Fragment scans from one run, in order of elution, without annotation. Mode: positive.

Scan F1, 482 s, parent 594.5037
Dominant (>70%): 576.5748
Major (30-70%): 264.2673
Minor (10-30%): 369.3542
Trace (<10%): 252.2695	282.2786	558.5654	577.4643

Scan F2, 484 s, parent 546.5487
Dominant (>70%): 546.5476
Minor (10-30%): 151.0953
Trace (<10%): 89.0583	107.0659	121.0691	133.0861	209.1236	291.2345	333.2969	347.3150	403.2390	428.3845	529.3738	529.4095	529.4518	529.5265

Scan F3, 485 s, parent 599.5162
Dominant (>70%): 59.0636	453.3244
Major (30-70%): 370.3617	541.2914	581.5681
Minor (10-30%): 231.1063	321.2323	413.2598	510.4157
Trace (<10%): 57.0746

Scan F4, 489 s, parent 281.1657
Dominant (>70%): 150.0250	151.0269
Major (30-70%): 149.0220
Minor (10-30%): 207.0901	281.1642
Trace (<10%): 121.0284	122.0306	123.0326	205.0854	206.0884

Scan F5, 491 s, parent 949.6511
Dominant (>70%): 949.6584
Minor (10-30%): 219.1740	876.5490
Trace (<10%): 199.0739	255.1432	311.1991	559.5177	669.5980	670.5745	670.6274	671.5860	671.6107	764.4390	764.4717	778.6203	805.6433	806.5931	820.4842	820.5087	837.6702	837.7066	838.6892	845.6728	867.6409	889.6222	889.6670	932.6246	932.6533

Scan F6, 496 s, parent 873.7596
Dominant (>70%): 815.7070
Minor (10-30%): 184.0734
Trace (<10%): 786.6165	813.5501

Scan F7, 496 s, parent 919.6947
Dominant (>70%): 919.6926
Major (30-70%): 837.6878
Minor (10-30%): 778.6172
Trace (<10%): 654.6254

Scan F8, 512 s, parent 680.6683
Dominant (>70%): 663.4560	680.6699
Major (30-70%): 607.3898
Minor (10-30%): 495.2676	551.3299
Trace (<10%): 59.0621	575.5095

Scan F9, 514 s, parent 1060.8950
Dominant (>70%): 670.6162
Major (30-70%): 1060.8885
Trace (<10%): 413.2682

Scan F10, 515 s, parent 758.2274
Dominant (>70%): 758.2275
Minor (10-30%): 281.0516	503.1105
Trace (<10%): 147.0647	184.0728	207.0310	221.0838	266.9999	295.1034	326.9656	341.0181	355.0723	415.0378	429.0901	741.2047	755.8058

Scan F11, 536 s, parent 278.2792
Dominant (>70%): 149.0224
Minor (10-30%): 205.0855
Trace (<10%): 121.0273	158.0117

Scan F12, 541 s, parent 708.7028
Dominant (>70%): 708.6994
Trace (<10%): 59.0620	88.1121	264.2629	367.3392	368.3500	369.3477	386.3332	407.3254	409.3317	411.3422	430.2509	435.3429	575.4944	593.5145	593.5727	603.5389	632.6445	691.4692	691.7194

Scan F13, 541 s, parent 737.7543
Dominant (>70%): 737.7539
Minor (10-30%): 88.1116	702.5790
Trace (<10%): 59.0632	179.0036	179.9983	264.2703	431.2896	432.2780	579.5410	632.6426	650.6410	684.5715	720.5164	720.5425	720.5968

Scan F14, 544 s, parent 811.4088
Dominant (>70%): 811.4117
Minor (10-30%): 709.3846
Trace (<10%): 184.0722

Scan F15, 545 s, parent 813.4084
Dominant (>70%): 813.4122
Minor (10-30%): 711.3837
Trace (<10%): 184.0735	709.3872

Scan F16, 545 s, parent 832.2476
Dominant (>70%): 832.2489
Minor (10-30%): 355.0716
Trace (<10%): 147.0647	184.0732	221.0862	267.0021	281.0518	295.1022	326.9612	341.0179	369.3529	400.9928	415.0343	429.0884	503.1113	577.1331	649.5269	773.5152	815.2129

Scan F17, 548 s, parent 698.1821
Dominant (>70%): 638.1633
Major (30-70%): 698.1815
Minor (10-30%): 594.1721	656.1738
Trace (<10%): 521.1433

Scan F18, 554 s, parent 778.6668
Dominant (>70%): 743.6257	778.6687
Minor (10-30%): 221.0471	473.3307	761.6431
Trace (<10%): 237.0422	461.2955	489.3260	491.3452	617.1735	713.5738	725.6208	731.5901

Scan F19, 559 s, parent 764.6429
Dominant (>70%): 682.6313
Major (30-70%): 702.6021
Minor (10-30%): 343.2585	579.5354	681.6291
Trace (<10%): 422.3261	617.1907	704.6109

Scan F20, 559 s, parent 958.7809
Dominant (>70%): 680.6244
Minor (10-30%): 301.1414	958.7813

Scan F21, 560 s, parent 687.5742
Dominant (>70%): 687.5743
Minor (10-30%): 391.2826	392.2886
Trace (<10%): 149.0223	150.0254	167.0328	205.0840	206.0884	261.1481	279.1590	280.1628	301.2162	319.2250	369.3480	409.3136	685.3874

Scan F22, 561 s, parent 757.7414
Dominant (>70%): 757.7527
Major (30-70%): 697.5938
Minor (10-30%): 100.1118	337.2425	338.2520	367.2563
Trace (<10%): 397.2885	416.3158	503.1075	755.2000

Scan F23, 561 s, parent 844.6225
Dominant (>70%): 680.6251	844.6246
Trace (<10%): 186.9945	785.5923	786.6058

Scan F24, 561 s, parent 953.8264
Dominant (>70%): 640.6330
Major (30-70%): 279.1598	675.6721
Trace (<10%): 149.0229	205.0859	360.3502	658.6226	658.6507

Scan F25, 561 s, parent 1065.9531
Dominant (>70%): 391.2866	1065.9480
Major (30-70%): 640.6330	675.6685
Minor (10-30%): 1048.8729
Trace (<10%): 149.0227	261.1481	279.1614	408.3105	658.6481

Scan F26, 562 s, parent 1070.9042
Dominant (>70%): 1070.9052
Major (30-70%): 413.2682	680.6263

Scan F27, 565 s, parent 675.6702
Dominant (>70%): 640.6327
Minor (10-30%): 360.3527	675.6698

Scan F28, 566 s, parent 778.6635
Dominant (>70%): 743.6256	778.6645
Minor (10-30%): 221.0481	473.3312	761.6391
Trace (<10%): 237.0426	461.2979	489.3242	491.3443	617.1868	713.5777	725.6157	731.5881

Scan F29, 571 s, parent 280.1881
Dominant (>70%): 149.0226	150.0258
Minor (10-30%): 206.0891
Trace (<10%): 121.0279	122.0309	205.0855

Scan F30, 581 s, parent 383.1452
Dominant (>70%): 301.1414
Minor (10-30%): 383.1454

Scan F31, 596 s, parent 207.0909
Dominant (>70%): 165.9634
Minor (10-30%): 80.9482	105.0293	124.9369	129.9534	146.0817
Trace (<10%): 65.9240	65.9362	121.9825	150.0222	151.0229	151.0368	164.9541	189.1317

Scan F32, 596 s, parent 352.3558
Dominant (>70%): 74.0965	352.3581
Trace (<10%): 149.0211

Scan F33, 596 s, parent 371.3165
Dominant (>70%): 268.9759
Major (30-70%): 129.0538	371.3126
Minor (10-30%): 59.0638	88.1119	111.0412	147.0662	166.9519	241.1709	259.1854	266.9894	355.2285	356.2223
Trace (<10%): 83.0551	101.0568	101.0661	102.1302	228.1063	241.1884	268.2638	269.9742	310.9022	354.2590	354.3369	354.3732	355.0936

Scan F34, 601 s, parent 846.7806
Dominant (>70%): 574.4939	575.4984
Major (30-70%): 548.4787	549.4821	573.4861	829.7296
Minor (10-30%): 546.4652	547.4720	550.4944	551.4983	572.4802	577.5134	600.5099	601.5127
Trace (<10%): 545.4601	576.5089	599.5063	602.5260	603.5295	811.7178

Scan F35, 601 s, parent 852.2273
Dominant (>70%): 852.2383
Minor (10-30%): 547.7710	548.7782	611.8798	612.8905
Trace (<10%): 295.0746	546.7717	549.3590	549.4739	549.7701	549.7892	549.8010	550.8047	571.4605	572.4582	573.4971	575.5082	596.4821	597.4837	610.8842	613.8912	614.9036	800.6220	800.6599	801.6307	816.6741	817.6389	819.6332

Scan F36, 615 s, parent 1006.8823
Dominant (>70%): 1006.8804
Minor (10-30%): 102.1279
Trace (<10%): 100.1150	445.3799	625.5206	627.5253	639.4991	640.4887	673.5395	878.7338	905.7697	946.7073	953.6553	971.8688	988.8471	989.7505	989.8438	1003.6550

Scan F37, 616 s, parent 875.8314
Dominant (>70%): 576.5060	577.5130	578.5161	858.7585
Major (30-70%): 575.5004	601.5129	602.5195	603.5285	604.5304
Minor (10-30%): 574.4931	600.5089
Trace (<10%): 573.4907	579.5277	580.5300	599.5049	840.7443	857.7493	872.9863

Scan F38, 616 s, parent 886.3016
Dominant (>70%): 886.3015
Major (30-70%): 581.8387
Minor (10-30%): 613.8948
Trace (<10%): 580.8354	582.8433	612.8879	614.8992

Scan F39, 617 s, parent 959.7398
Dominant (>70%): 877.7300
Major (30-70%): 959.7319
Trace (<10%): 901.7358

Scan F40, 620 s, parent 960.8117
Dominant (>70%): 960.8146
Minor (10-30%): 615.5389	878.7355
Trace (<10%): 339.2886	612.6085	613.5265	632.6287	637.5317	639.5322	647.5072	649.5236	651.5373	661.5196	663.5391	673.5189	877.7557	925.8005	942.8731	943.7949

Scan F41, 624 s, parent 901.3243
Dominant (>70%): 578.5236	579.5277	901.3263
Major (30-70%): 577.5124	601.5168	602.5197
Minor (10-30%): 576.5073	580.5306	596.8591	597.8655	600.5095	603.5361	604.5389	612.8901	626.5245	627.5268	628.5344	883.7713	884.7751
Trace (<10%): 287.2366	288.2404	313.2751	314.2783	339.2897	340.2930	575.5056	599.5009	613.8940

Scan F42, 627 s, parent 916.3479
Dominant (>70%): 611.8820	612.8884	916.3459
Major (30-70%): 613.8943
Minor (10-30%): 610.8776
Trace (<10%): 614.8998	913.4195

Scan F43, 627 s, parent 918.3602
Dominant (>70%): 613.8943	918.3586
Major (30-70%): 612.8882	614.9025
Minor (10-30%): 615.8970
Trace (<10%): 611.9133	615.5262	915.4329

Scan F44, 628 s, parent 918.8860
Dominant (>70%): 613.8940
Major (30-70%): 614.8982
Minor (10-30%): 612.8902
Trace (<10%): 615.9042

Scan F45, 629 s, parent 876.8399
Dominant (>70%): 576.5098	577.5139	602.5258	603.5293
Major (30-70%): 575.5060	578.5251	579.5283	859.7724
Minor (10-30%): 601.5224	604.5419	605.5456
Trace (<10%): 263.2371	264.2404	841.7603	873.9985

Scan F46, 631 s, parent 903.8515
Dominant (>70%): 603.5304	604.5353
Major (30-70%): 602.5253	605.5447	606.5481	886.7932
Minor (10-30%): 578.5228	579.5261	601.5175	629.5454	630.5498
Trace (<10%): 576.5087	577.5197	580.5293	628.5425	868.7844	900.9280

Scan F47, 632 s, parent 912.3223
Dominant (>70%): 912.3224
Minor (10-30%): 607.8563	608.8636	609.8691	610.8768
Trace (<10%): 589.5251	591.5384	603.5324	606.8524	611.8799	612.8847	613.5193	613.8956	894.8627

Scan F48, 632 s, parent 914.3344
Dominant (>70%): 914.3336
Major (30-70%): 609.8710	610.8771
Minor (10-30%): 611.8831	612.8888
Trace (<10%): 608.8630	613.8931	614.9008

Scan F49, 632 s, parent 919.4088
Dominant (>70%): 613.8948	614.8985
Minor (10-30%): 615.9019
Trace (<10%): 612.8868

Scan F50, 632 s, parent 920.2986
Dominant (>70%): 614.8989	615.9026
Major (30-70%): 613.8956
Trace (<10%): 616.9071

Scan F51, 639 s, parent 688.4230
Dominant (>70%): 369.3530
Minor (10-30%): 392.2989
Trace (<10%): 149.0258	215.1855	295.2282	309.2461	327.2585	367.3405	391.2906	392.2715	393.2755	393.3009	671.3955	671.5026	671.5380

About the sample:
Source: Mus musculus
Strain: C57BL/6
Material: plasma
Treatment: high-fat diet, diet reversed to control
Time: 24 weeks of age
Study: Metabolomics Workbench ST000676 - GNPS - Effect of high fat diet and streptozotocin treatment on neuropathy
